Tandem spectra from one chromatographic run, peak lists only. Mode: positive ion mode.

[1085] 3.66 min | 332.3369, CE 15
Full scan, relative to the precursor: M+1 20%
91.0552  17, 92.0586  2, 240.2725  41, 241.2760  7, 332.3373  100

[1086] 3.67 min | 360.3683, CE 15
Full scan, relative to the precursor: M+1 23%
91.0552  9, 174.0813  1, 268.3040  27, 269.3065  7, 269.3140  2, 270.3108  2
350.7455  2, 360.3684  100

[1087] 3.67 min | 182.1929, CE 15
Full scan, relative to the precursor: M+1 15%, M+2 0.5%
79.0542  6, 83.0863  10, 100.1117  6, 100.1161  7, 101.1180  4, 110.0808  3
155.1194  4, 156.0709  4, 165.0712  9, 166.0793  3, 182.1943  100

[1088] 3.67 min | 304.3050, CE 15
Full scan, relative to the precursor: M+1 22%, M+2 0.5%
65.0409  3, 91.0546  28, 91.0580  8, 92.0592  6, 205.1696  4, 212.2417  72
213.2421  5, 261.2372  3, 267.0057  4, 287.2166  5, 304.3050  100

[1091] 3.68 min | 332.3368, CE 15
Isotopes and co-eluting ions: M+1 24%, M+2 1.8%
91.0550  11, 240.2721  35, 241.2754  5, 332.3372  100

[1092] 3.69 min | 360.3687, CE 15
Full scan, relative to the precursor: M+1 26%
91.0547  15, 92.0595  2, 268.3040  40, 269.3095  8, 343.4040  2, 360.3690  100

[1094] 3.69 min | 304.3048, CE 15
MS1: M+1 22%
91.0549  31, 91.1285  8, 176.0641  3, 212.2402  61, 213.2434  12, 250.9707  3
296.6983  4, 304.3047  100

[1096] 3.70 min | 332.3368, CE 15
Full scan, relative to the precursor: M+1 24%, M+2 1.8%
58.0654  2, 91.0554  15, 92.0583  2, 240.2728  43, 241.2758  7, 332.3375  100

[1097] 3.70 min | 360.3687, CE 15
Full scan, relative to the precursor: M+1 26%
91.0546  16, 268.3045  42, 269.3062  7, 360.3683  100

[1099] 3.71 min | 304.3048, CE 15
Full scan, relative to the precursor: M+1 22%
91.0546  20, 91.0578  14, 212.2408  55, 213.2452  5, 304.3063  100

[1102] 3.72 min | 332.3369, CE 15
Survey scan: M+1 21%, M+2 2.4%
91.0550  18, 240.2721  41, 241.2754  9, 332.3366  100

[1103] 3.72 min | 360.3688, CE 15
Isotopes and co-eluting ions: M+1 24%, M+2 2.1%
91.0553  18, 268.3035  47, 269.3066  8, 270.3104  2, 318.7052  2, 360.3685  100

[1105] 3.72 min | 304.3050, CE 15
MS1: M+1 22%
91.0547  22, 92.0604  4, 92.1292  2, 207.1150  2, 212.2411  36, 213.2406  8
214.2487  3, 237.2345  2, 265.0230  1, 281.0312  3, 290.9297  4, 304.3045  100

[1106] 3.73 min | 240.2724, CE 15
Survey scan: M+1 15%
55.0181  4, 120.0821  6, 127.9550  8, 134.0156  5, 152.0661  6, 159.0710  4
163.0946  5, 184.0479  4, 240.2737  100

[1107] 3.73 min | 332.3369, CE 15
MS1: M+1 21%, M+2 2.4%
91.0550  12, 92.0584  2, 240.2723  38, 241.2761  5, 332.3366  100

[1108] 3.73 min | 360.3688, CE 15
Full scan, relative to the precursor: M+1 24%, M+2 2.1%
91.0548  9, 92.0613  2, 136.1151  2, 268.3032  32, 269.3072  8, 270.3112  2
304.7730  1, 360.3693  100

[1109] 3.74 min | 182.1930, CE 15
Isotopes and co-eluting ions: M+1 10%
83.0877  28, 84.0880  4, 98.9760  5, 137.1099  5, 141.9661  4, 153.0977  5
156.0724  13, 182.1920  100

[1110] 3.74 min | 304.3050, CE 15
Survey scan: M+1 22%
58.0648  5, 71.0732  2, 91.0544  14, 92.0578  1, 115.1074  2, 212.2402  32
213.2445  5, 231.1816  2, 244.0981  2, 250.9788  2, 267.0092  2, 295.7485  2
304.3047  100

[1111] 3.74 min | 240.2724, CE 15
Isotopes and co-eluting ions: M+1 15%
83.0862  4, 136.0500  4, 142.9875  4, 184.0322  4, 186.0308  4, 193.1447  4
209.0414  5, 210.9996  4, 222.1733  4, 240.2722  100

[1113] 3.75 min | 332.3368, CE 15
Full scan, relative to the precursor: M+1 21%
91.0550  13, 92.0584  2, 240.2729  40, 241.2754  8, 332.3364  100

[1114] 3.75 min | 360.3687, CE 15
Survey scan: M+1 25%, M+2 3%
91.0544  8, 92.0581  3, 268.3050  48, 269.3062  12, 360.3680  100

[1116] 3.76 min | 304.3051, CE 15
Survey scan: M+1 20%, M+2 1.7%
91.0559  28, 92.0571  5, 212.2398  60, 213.2440  8, 250.9751  2, 267.0026  2
289.1134  2, 304.3041  100

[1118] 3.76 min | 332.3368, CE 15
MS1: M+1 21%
91.0550  18, 240.2724  39, 241.2768  8, 242.2816  2, 332.3377  100

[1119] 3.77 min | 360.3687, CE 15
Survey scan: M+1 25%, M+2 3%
91.0553  10, 175.1352  2, 268.3038  40, 269.3057  12, 270.3151  2, 355.7897  3
360.3686  100

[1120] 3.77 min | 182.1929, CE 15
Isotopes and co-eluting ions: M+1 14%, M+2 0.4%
55.0546  4, 83.0861  10, 94.0668  7, 96.0813  6, 98.9766  4, 100.0531  3
100.9752  3, 124.0298  7, 153.1184  4, 182.1927  100

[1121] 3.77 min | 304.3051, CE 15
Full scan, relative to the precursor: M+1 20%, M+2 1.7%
91.0542  40, 128.0654  4, 212.2399  68, 213.2441  10, 244.2169  7, 304.3050  100

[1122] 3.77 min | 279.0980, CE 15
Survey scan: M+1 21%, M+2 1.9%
129.0674  6, 171.0408  7, 173.0542  9, 201.0493  100, 202.0485  5, 202.0528  15
279.0954  54

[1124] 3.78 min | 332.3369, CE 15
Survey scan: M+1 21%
91.0550  15, 92.0575  2, 240.2723  43, 241.2763  10, 332.3371  100

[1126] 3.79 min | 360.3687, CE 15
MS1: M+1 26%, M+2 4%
91.0549  9, 92.0592  2, 268.3035  29, 269.3071  4, 330.1552  1, 360.3680  100

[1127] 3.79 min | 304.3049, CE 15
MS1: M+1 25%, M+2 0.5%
91.0555  37, 92.0592  4, 92.0992  3, 136.0775  3, 192.9777  2, 197.1787  2
212.2409  34, 213.2452  5, 230.2486  2, 245.1047  2, 250.9687  2, 304.3052  100

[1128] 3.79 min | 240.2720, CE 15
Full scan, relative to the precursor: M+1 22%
117.0728  5, 118.0646  14, 140.1531  13, 181.0857  8, 192.0081  6, 207.0317  8
209.0290  7, 212.0288  6, 240.2712  100

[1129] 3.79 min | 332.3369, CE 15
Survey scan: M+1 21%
91.0551  15, 240.2728  36, 241.2756  6, 332.3372  100

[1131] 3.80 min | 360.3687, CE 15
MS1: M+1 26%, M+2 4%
91.0546  10, 268.3039  44, 269.3112  9, 360.3688  100

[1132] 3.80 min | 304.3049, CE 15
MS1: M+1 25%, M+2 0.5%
58.0646  3, 91.0275  2, 91.0545  29, 180.0842  4, 209.1468  2, 212.2404  42
213.2429  4, 213.2490  3, 218.1115  2, 222.9449  2, 232.1030  2, 239.1211  3
254.9068  2, 267.0041  6, 304.3053  100

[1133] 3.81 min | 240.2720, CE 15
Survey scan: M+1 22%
121.0774  5, 146.0735  8, 198.0799  10, 207.0962  7, 210.0146  6, 213.0420  4
224.1122  14, 240.2754  100

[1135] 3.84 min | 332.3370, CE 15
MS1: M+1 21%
91.0550  19, 240.2724  39, 241.2763  8, 332.3372  100

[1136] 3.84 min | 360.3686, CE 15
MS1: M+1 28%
91.0547  8, 92.0578  4, 268.3046  33, 269.3062  11, 360.3689  100

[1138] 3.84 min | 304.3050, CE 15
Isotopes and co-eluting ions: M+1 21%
91.0554  26, 162.1275  3, 200.1230  4, 212.2399  64, 213.0771  3, 213.2463  3
248.9946  3, 267.0023  4, 290.2324  4, 292.1096  5, 304.3055  100

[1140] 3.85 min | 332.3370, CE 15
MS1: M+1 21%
91.0552  17, 92.0577  2, 240.2726  42, 241.2758  11, 332.3372  100

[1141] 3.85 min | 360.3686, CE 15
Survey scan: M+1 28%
91.0550  13, 246.1169  3, 268.3049  45, 269.3066  10, 360.3686  100

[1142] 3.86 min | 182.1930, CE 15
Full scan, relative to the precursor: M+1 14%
68.0486  4, 95.0612  10, 98.9734  15, 100.1145  28, 141.1029  4, 182.1934  100

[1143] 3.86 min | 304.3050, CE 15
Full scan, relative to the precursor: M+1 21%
58.0656  4, 91.0546  30, 92.0578  3, 135.0956  3, 185.1107  3, 210.1145  3
212.2388  56, 212.2447  13, 213.2428  6, 243.1873  2, 278.7516  4, 285.3026  3
304.3056  100

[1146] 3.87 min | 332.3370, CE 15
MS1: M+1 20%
91.0552  17, 240.2722  38, 241.2761  6, 332.3361  100

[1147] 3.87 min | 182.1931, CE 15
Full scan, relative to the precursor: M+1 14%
83.0873  13, 93.9630  5, 100.0111  5, 100.1139  4, 105.9570  5, 110.0737  6
116.1076  3, 121.0792  3, 126.0260  4, 137.0694  3, 137.1099  8, 182.1940  100

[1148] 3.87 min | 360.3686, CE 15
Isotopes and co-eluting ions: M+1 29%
91.0552  17, 110.0740  2, 268.3042  43, 269.3078  5, 360.3690  100

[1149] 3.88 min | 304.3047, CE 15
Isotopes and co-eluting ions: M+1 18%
58.0646  5, 91.0524  11, 91.0559  17, 123.0217  3, 128.0642  2, 150.0949  4
212.2415  47, 213.2460  4, 222.9385  3, 248.9903  3, 250.9650  2, 304.3047  100

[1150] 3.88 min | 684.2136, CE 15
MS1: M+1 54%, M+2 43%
73.0475  8, 147.0672  15, 148.0651  6, 207.0348  36, 208.0358  9, 221.0846  18
221.0915  13, 222.0843  8, 267.0038  30, 281.0542  18, 282.0552  6, 295.1063  6
319.7678  6, 324.9921  16, 341.0230  100, 342.0243  26, 343.0221  20, 344.0192  8
355.0773  49, 356.0763  11, 400.9884  12, 429.0917  34, 429.0999  30, 430.0973  8
431.0891  15, 431.1059  9, 431.2204  6, 684.2111  49

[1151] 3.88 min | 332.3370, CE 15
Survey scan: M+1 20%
91.0552  15, 240.2722  38, 241.2757  6, 332.3361  100

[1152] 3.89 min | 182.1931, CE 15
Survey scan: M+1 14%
83.0883  10, 98.0980  5, 98.9759  4, 100.1117  16, 100.9819  8, 110.0729  8
136.9180  7, 140.0508  16, 142.0779  14, 164.1120  9, 182.1916  100

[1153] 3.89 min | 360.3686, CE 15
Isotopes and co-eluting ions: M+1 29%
91.0547  8, 92.0581  2, 268.3036  50, 269.3080  8, 270.3121  2, 360.3685  100

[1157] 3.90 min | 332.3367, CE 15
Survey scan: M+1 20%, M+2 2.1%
91.0552  15, 240.2726  44, 241.2759  6, 332.3368  100

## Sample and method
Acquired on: Waters SYNAPT G2-S
